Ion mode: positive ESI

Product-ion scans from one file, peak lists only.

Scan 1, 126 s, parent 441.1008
441.101  100

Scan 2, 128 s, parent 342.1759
342.176  100

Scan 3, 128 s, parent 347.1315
347.132  100
344.135  6

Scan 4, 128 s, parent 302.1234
302.123  100
301.126  3

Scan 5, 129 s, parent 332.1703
332.170  100

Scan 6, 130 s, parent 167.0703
167.070  100

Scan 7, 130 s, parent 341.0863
341.086  100

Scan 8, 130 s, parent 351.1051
351.105  100

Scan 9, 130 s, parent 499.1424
499.142  100

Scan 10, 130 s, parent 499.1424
499.143  100
96.835  7
55.461  5
72.867  4
72.863  3
330.559  2
153.209  2
103.253  2
88.883  2

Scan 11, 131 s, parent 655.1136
655.114  100

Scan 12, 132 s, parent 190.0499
190.050  100

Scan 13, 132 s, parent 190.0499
162.055  100
190.050  71
96.835  8
72.360  5

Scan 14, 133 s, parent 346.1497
346.150  100
345.152  1

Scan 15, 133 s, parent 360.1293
360.129  100
359.132  1

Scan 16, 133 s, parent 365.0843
365.085  100

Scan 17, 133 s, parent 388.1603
388.160  100

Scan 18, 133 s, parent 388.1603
72.943  100
163.038  56
313.138  48
73.105  47
316.858  46
185.800  44
56.994  40

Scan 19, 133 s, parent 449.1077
449.108  100
445.113  2

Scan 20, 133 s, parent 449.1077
287.055  100
449.108  7

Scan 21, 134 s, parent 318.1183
318.118  100

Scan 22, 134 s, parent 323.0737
323.074  100

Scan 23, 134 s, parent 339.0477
339.048  100

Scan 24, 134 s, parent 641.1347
641.135  100

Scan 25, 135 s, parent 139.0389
139.039  100

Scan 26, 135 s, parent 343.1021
343.102  100

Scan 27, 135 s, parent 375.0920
375.092  100

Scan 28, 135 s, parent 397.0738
397.074  100

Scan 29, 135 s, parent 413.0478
413.047  100

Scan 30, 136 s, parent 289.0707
289.070  100

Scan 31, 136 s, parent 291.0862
291.086  100

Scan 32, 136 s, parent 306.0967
306.097  100

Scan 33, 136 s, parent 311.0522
311.052  100

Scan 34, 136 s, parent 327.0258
327.026  100

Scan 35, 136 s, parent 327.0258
277.736  100
51.053  95
95.907  92

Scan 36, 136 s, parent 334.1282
334.128  100

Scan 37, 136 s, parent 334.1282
190.050  100
278.085  91
177.823  87
187.912  77

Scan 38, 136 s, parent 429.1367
429.136  100

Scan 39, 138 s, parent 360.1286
360.129  100
359.134  4

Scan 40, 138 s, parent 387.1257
387.126  100

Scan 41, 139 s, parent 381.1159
381.116  100

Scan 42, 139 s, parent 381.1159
381.116  100
96.837  5
72.485  2
72.481  2
138.885  1
53.250  1
55.621  1

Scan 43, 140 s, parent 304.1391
304.139  100
303.142  3

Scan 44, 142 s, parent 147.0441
147.044  100
145.049  2

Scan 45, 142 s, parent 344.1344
344.134  100

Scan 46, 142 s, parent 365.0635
365.063  100

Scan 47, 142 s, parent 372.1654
372.165  100
371.168  1

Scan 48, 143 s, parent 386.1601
386.160  100

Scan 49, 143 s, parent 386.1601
70.066  100
386.160  87
177.055  50
329.103  13
123.045  7
234.114  4
165.055  4

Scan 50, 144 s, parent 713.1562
713.156  100

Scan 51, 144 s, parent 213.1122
213.112  100

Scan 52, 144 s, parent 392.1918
392.192  100

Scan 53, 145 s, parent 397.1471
397.147  100

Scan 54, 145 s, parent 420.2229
420.223  100

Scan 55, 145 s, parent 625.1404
625.140  100

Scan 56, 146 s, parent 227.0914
227.091  100

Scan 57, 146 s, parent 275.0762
275.076  100

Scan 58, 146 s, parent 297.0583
297.058  100

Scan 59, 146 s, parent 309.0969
309.097  100

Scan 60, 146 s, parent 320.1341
320.134  100
